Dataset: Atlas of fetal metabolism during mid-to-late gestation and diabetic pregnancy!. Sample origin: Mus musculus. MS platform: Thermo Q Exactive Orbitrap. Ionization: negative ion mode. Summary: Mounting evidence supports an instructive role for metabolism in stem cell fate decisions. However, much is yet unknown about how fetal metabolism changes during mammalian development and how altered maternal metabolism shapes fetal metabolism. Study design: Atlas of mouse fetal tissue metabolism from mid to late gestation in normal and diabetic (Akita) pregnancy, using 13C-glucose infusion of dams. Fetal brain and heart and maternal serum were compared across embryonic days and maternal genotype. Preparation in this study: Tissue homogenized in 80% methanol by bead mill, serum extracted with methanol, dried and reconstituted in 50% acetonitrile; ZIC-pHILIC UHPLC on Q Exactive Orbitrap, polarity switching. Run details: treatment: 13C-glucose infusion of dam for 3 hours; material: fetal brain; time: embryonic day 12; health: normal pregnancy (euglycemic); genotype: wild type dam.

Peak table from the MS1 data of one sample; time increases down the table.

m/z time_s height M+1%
330.918 398 1.5e5 23
214.995 398 1.2e5 -
133.051 398 1.0e5 -
182.987 398 9.7e4 -
210.982 398 9.3e4 -
330.860 398 8.3e4 -
180.990 398 8.3e4 -
332.858 398 8.0e4 -
294.993 398 7.8e4 -
314.904 398 5.7e4 -
304.015 398 5.6e4 -
96.972 398 5.4e4 -
255.881 398 5.2e4 -
170.832 398 5.1e4 -
253.883 398 4.5e4 -
329.922 398 4.4e4 -
306.012 398 4.1e4 -
98.955 398 3.9e4 -
150.885 398 3.7e4 -
256.878 398 3.7e4 -
168.835 398 3.5e4 -
203.055 398 3.3e4 -
96.921 398 3.3e4 -
74.960 398 3.2e4 -
273.101 398 3.1e4 -
269.014 398 3.0e4 -
268.930 398 2.8e4 -
270.928 398 2.7e4 -
177.844 398 2.6e4 -
182.945 398 2.5e4 -
136.862 398 2.3e4 -
246.098 398 2.2e4 -
193.024 398 1.9e4 -
346.007 401 2.3e5 -
262.995 401 1.7e5 -
260.997 401 1.6e5 -
326.064 401 1.0e5 -
208.993 401 9.5e4 -
96.958 401 8.7e4 -
325.094 401 7.6e4 -
96.944 401 7.5e4 -
224.939 401 6.7e4 -
572.078 401 5.3e4 -
390.980 401 5.1e4 -
273.946 401 4.5e4 -
357.950 401 4.4e4 -
132.065 401 4.2e4 -
370.013 401 4.2e4 -
216.992 401 4.1e4 -
372.011 401 3.9e4 -
358.125 401 3.5e4 -
285.045 401 3.3e4 -
72.992 401 2.9e4 -
227.103 401 2.3e4 -
144.005 405 2.4e5 -
271.977 405 2.4e5 -
290.088 405 1.2e5 -
423.984 405 1.1e5 -
301.989 405 9.8e4 -
321.048 405 9.6e4 -
332.074 405 8.8e4 -
415.998 405 8.6e4 -
176.055 405 8.3e4 -
345.010 405 7.1e4 -
96.994 405 7.0e4 -
453.120 405 6.7e4 -
364.984 405 6.5e4 -
262.073 405 6.0e4 -
223.067 405 5.8e4 -
320.011 405 5.3e4 -
290.990 405 5.2e4 -
418.111 405 5.1e4 -
288.992 405 4.4e4 -
211.930 405 4.4e4 -
507.055 405 4.3e4 -
336.073 405 3.6e4 -
372.970 405 3.4e4 -
154.026 405 3.3e4 -
212.927 405 3.3e4 -
225.064 405 3.2e4 -
422.988 405 2.5e4 -
145.060 405 2.4e4 -
286.911 408 2.1e5 -
170.996 408 2.1e5 -
228.027 408 1.7e5 -
189.087 408 1.4e5 -
242.134 408 1.3e5 -
209.933 408 1.2e5 -
263.088 408 1.1e5 -
118.084 408 1.1e5 -
195.078 408 1.0e5 -
288.908 408 1.0e5 -
118.063 408 9.0e4 -
118.035 408 9.0e4 -
178.005 408 8.6e4 -
132.029 408 8.0e4 -
118.016 408 7.8e4 -
331.071 408 7.1e4 -
230.024 408 6.4e4 -
216.050 408 6.3e4 -
